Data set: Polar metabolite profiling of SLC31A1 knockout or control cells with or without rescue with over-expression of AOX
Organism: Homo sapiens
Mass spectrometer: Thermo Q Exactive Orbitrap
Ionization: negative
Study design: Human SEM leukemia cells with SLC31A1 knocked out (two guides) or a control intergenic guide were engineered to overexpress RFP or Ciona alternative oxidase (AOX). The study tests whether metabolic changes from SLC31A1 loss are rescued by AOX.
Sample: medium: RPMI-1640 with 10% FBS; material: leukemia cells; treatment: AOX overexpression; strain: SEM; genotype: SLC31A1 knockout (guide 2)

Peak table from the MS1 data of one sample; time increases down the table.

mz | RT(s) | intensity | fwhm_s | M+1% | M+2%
161.036 | 710 | 1.2e5 | 17 | - | -
244.046 | 712 | 4.0e5 | 12 | - | -
135.986 | 712 | 8.5e5 | 15 | - | -
154.997 | 712 | 7.6e5 | 15 | - | -
110.991 | 712 | 7.1e5 | 17 | - | -
125.995 | 712 | 6.7e5 | 18 | - | -
112.988 | 712 | 2.9e5 | 12 | - | -
212.989 | 712 | 2.6e5 | 17 | - | -
168.984 | 712 | 2.3e5 | 26 | - | -
219.969 | 712 | 2.0e5 | 21 | - | -
96.004 | 712 | 1.9e5 | 18 | - | -
201.982 | 712 | 1.8e5 | 63 | - | -
362.052 | 712 | 1.5e5 | 20 | - | -
290.968 | 712 | 1.4e5 | 11 | - | -
309.965 | 712 | 1.3e5 | 9 | - | -
197.996 | 713 | 1.5e6 | 11 | - | -
136.994 | 713 | 1.4e6 | 15 | - | -
197.979 | 713 | 1.1e6 | 6 | - | -
197.995 | 713 | 9.4e5 | 12 | - | -
154.003 | 713 | 7.7e5 | 12 | - | -
153.989 | 713 | 3.8e5 | 17 | - | -
98.490 | 713 | 3.4e5 | 11 | - | -
138.986 | 713 | 3.1e5 | 18 | - | -
154.985 | 713 | 3.0e5 | 14 | - | -
193.024 | 713 | 1.9e5 | 17 | - | -
294.994 | 713 | 1.6e5 | 14 | - | -
126.986 | 713 | 1.2e5 | 15 | - | -
361.053 | 713 | 8.2e4 | 10 | - | -
198.986 | 715 | 9.7e5 | 17 | - | -
125.002 | 715 | 8.7e5 | 17 | - | -
151.994 | 715 | 7.8e5 | 18 | - | -
192.023 | 715 | 7.2e5 | 20 | - | -
108.992 | 715 | 5.5e5 | 15 | - | -
212.003 | 715 | 4.3e5 | 111 | - | -
154.047 | 715 | 3.6e5 | 21 | - | -
156.996 | 715 | 3.2e5 | 15 | - | -
107.991 | 715 | 3.2e5 | 18 | - | -
185.009 | 715 | 1.8e5 | 28 | - | -
164.018 | 715 | 1.5e5 | 18 | - | -
123.986 | 715 | 1.2e5 | 14 | - | -
124.987 | 715 | 1.2e5 | 11 | - | -
156.004 | 715 | 1.2e5 | 8 | - | -
214.985 | 715 | 1.0e5 | 6 | - | -
422.066 | 715 | 1.0e5 | 14 | - | -
227.021 | 715 | 9.6e4 | 9 | - | -
359.062 | 715 | 8.2e4 | 14 | - | -
235.010 | 715 | 7.5e4 | 10 | - | -
338.990 | 716 | 1.4e6 | 17 | 9 | -
197.978 | 716 | 1.2e6 | 12 | - | -
197.912 | 716 | 5.8e5 | 12 | - | -
198.064 | 716 | 3.9e5 | 6 | - | -
153.947 | 716 | 3.1e5 | 9 | - | -
154.050 | 716 | 1.9e5 | 5 | - | -
107.995 | 716 | 1.5e5 | 12 | - | -
170.995 | 716 | 1.3e5 | 6 | - | -
84.009 | 716 | 9.1e4 | 26 | - | -
288.036 | 716 | 8.0e4 | 3 | - | -
597.096 | 716 | 7.6e4 | 6 | - | -
273.006 | 718 | 7.5e4 | 6 | - | -
333.047 | 718 | 1.5e6 | 26 | - | -
154.004 | 718 | 6.2e5 | 14 | - | -
247.010 | 718 | 5.0e5 | 14 | 14 | -
359.026 | 718 | 5.0e5 | 15 | 21 | -
421.063 | 718 | 4.2e5 | 20 | - | -
321.047 | 718 | 4.1e5 | 26 | - | -
248.974 | 718 | 2.2e5 | 18 | - | -
471.100 | 718 | 1.7e5 | 14 | - | -
583.117 | 718 | 1.5e5 | 20 | - | -
229.959 | 718 | 1.4e5 | 29 | - | -
497.079 | 718 | 1.2e5 | 53 | - | -
115.040 | 718 | 9.8e4 | 350 | - | -
146.025 | 718 | 9.7e4 | 357 | - | -
112.999 | 718 | 9.3e4 | 28 | - | -
344.978 | 718 | 7.7e4 | 12 | - | -
379.034 | 719 | 1.1e6 | 3 | - | -
364.992 | 719 | 9.7e5 | 3 | 14 | -
351.039 | 719 | 4.9e5 | 3 | - | -
259.987 | 719 | 4.1e5 | 6 | - | -
402.996 | 719 | 3.7e5 | 3 | - | -
427.054 | 719 | 3.5e5 | 3 | - | -
391.034 | 719 | 2.9e5 | 3 | - | -
378.036 | 719 | 2.4e5 | 3 | - | -
458.903 | 719 | 1.8e5 | 3 | - | -
393.049 | 719 | 1.5e5 | 6 | - | -
353.054 | 719 | 1.5e5 | 5 | - | -
260.992 | 719 | 1.3e5 | 6 | - | -
276.988 | 719 | 1.3e5 | 6 | - | -
460.902 | 719 | 1.1e5 | 3 | - | -
350.977 | 719 | 9.5e4 | 6 | - | -
265.020 | 720 | 3.3e5 | 11 | - | -
109.007 | 720 | 1.4e5 | 18 | - | -
171.988 | 720 | 9.0e4 | 31 | - | -
335.063 | 721 | 4.1e5 | 81 | - | -
197.914 | 721 | 3.3e5 | 5 | - | -
454.093 | 721 | 1.4e5 | 44 | - | -
201.041 | 721 | 1.4e5 | 34 | - | -
134.047 | 721 | 1.0e5 | 140 | - | -
193.035 | 721 | 1.0e5 | 35 | - | -
171.030 | 721 | 9.6e4 | 12 | - | -
507.100 | 721 | 9.0e4 | 43 | - | -
491.105 | 721 | 8.8e4 | 55 | 42 | -
538.085 | 721 | 8.8e4 | 8 | - | -
382.063 | 721 | 8.3e4 | 9 | - | -
297.083 | 721 | 8.1e4 | 11 | - | -
409.063 | 721 | 7.6e4 | 6 | - | -
469.084 | 722 | 2.5e5 | 21 | - | -
177.029 | 723 | 1.7e5 | 67 | - | -
171.139 | 723 | 1.4e5 | 222 | - | -
604.071 | 723 | 1.3e5 | 14 | - | -
357.047 | 723 | 1.1e5 | 20 | 26 | -
393.049 | 723 | 1.0e5 | 5 | - | -
161.036 | 723 | 1.0e5 | 103 | - | -
477.100 | 723 | 1.0e5 | 11 | - | -
493.064 | 723 | 7.8e4 | 17 | - | -
274.057 | 724 | 9.2e4 | 14 | - | -
169.992 | 724 | 1.5e6 | 177 | - | -
453.089 | 724 | 8.1e5 | 56 | - | -
226.018 | 724 | 4.7e5 | 85 | - | -
87.009 | 724 | 4.7e5 | 6 | - | -
153.991 | 724 | 3.4e5 | 8 | - | -
166.015 | 724 | 1.4e5 | 80 | - | -
439.074 | 724 | 1.2e5 | 17 | - | -
118.030 | 724 | 1.2e5 | 288 | - | -
121.041 | 724 | 9.7e4 | 344 | - | -
380.053 | 726 | 9.2e5 | 14 | - | -
148.994 | 726 | 1.5e5 | 263 | - | -
449.094 | 726 | 1.4e5 | 18 | - | -
193.008 | 726 | 1.3e5 | 210 | - | -
539.126 | 726 | 8.9e4 | 11 | - | -
129.056 | 726 | 7.8e4 | 350 | - | -
257.982 | 727 | 1.6e6 | 5 | - | -
306.986 | 727 | 1.5e6 | 3 | 14 | -
425.039 | 727 | 1.1e6 | 3 | - | -
363.038 | 727 | 8.8e5 | 18 | - | -
364.992 | 727 | 7.4e5 | 3 | 16 | -
379.034 | 727 | 6.1e5 | 3 | - | -
259.986 | 727 | 2.7e5 | 5 | 29 | -
402.996 | 727 | 2.3e5 | 3 | - | -
427.054 | 727 | 2.1e5 | 3 | - | -
276.987 | 727 | 9.0e4 | 6 | - | -
345.047 | 727 | 8.7e4 | 31 | - | -
173.009 | 727 | 1.6e6 | 15 | 6 | -
338.045 | 727 | 3.5e5 | 12 | 20 | -
362.042 | 727 | 2.4e5 | 20 | - | -
287.041 | 727 | 2.1e5 | 23 | - | -
237.025 | 727 | 1.8e5 | 14 | - | -
481.977 | 727 | 1.2e5 | 16 | - | -
96.009 | 727 | 1.2e5 | 198 | - | -
199.171 | 727 | 1.1e5 | 354 | - | -
165.067 | 727 | 9.5e4 | 173 | - | -
140.035 | 727 | 8.7e4 | 350 | - | -
88.004 | 729 | 3.6e5 | 391 | - | -
197.997 | 729 | 3.2e5 | 12 | - | -
112.988 | 729 | 2.3e5 | 8 | - | -
263.041 | 729 | 2.1e5 | 22 | - | -
154.004 | 729 | 2.1e5 | 11 | - | -
369.000 | 729 | 1.3e5 | 20 | - | -
78.959 | 729 | 7.8e4 | 38 | - | -
461.058 | 730 | 9.5e5 | 17 | 22 | -
364.041 | 730 | 1.2e5 | 15 | - | -
259.046 | 730 | 5.3e5 | 29 | 13 | -
257.031 | 730 | 3.4e5 | 17 | 12 | -
421.044 | 730 | 2.4e5 | 14 | - | -
130.023 | 730 | 1.7e5 | 18 | - | -
289.056 | 730 | 8.4e4 | 14 | - | -
385.063 | 732 | 1.0e5 | 15 | 12 | -
219.051 | 732 | 8.7e4 | 26 | - | -
142.015 | 732 | 8.1e4 | 51 | - | -
267.072 | 733 | 2.5e5 | 13 | - | -
71.014 | 733 | 1.6e5 | 22 | - | -
247.046 | 733 | 1.3e5 | 20 | - | -
487.072 | 733 | 8.3e4 | 17 | 17 | -
559.098 | 733 | 7.8e4 | 17 | 31 | -
153.946 | 733 | 7.8e4 | 23 | - | -
339.058 | 735 | 8.4e5 | 17 | - | -
259.985 | 735 | 3.4e5 | 3 | - | -
291.036 | 735 | 2.8e5 | 46 | - | -
379.033 | 735 | 1.6e5 | 3 | - | -
391.033 | 735 | 1.6e5 | 3 | - | -
335.044 | 735 | 1.5e5 | 3 | - | -
276.987 | 735 | 1.2e5 | 6 | - | -
350.976 | 735 | 1.1e5 | 5 | - | -
260.992 | 735 | 1.1e5 | 6 | - | -
420.048 | 735 | 8.9e4 | 14 | - | -
112.988 | 735 | 2.6e5 | 6 | - | -
145.051 | 735 | 8.8e4 | 347 | - | -
307.048 | 736 | 1.4e5 | 6 | - | -
153.991 | 736 | 1.4e5 | 8 | - | -
340.061 | 736 | 1.1e5 | 20 | - | -
319.049 | 736 | 7.6e4 | 8 | - | -
431.048 | 738 | 1.8e5 | 20 | 17 | -
197.997 | 738 | 1.6e5 | 17 | - | -
185.987 | 738 | 1.3e5 | 85 | - | -
599.112 | 738 | 1.1e5 | 37 | - | -
379.053 | 738 | 9.4e4 | 40 | - | -
150.002 | 738 | 7.5e4 | 201 | - | -
395.969 | 739 | 9.8e5 | 3 | - | -
257.982 | 739 | 4.8e5 | 4 | - | -
307.031 | 739 | 5.2e5 | 12 | 15 | -
565.105 | 739 | 1.4e5 | 49 | 27 | -
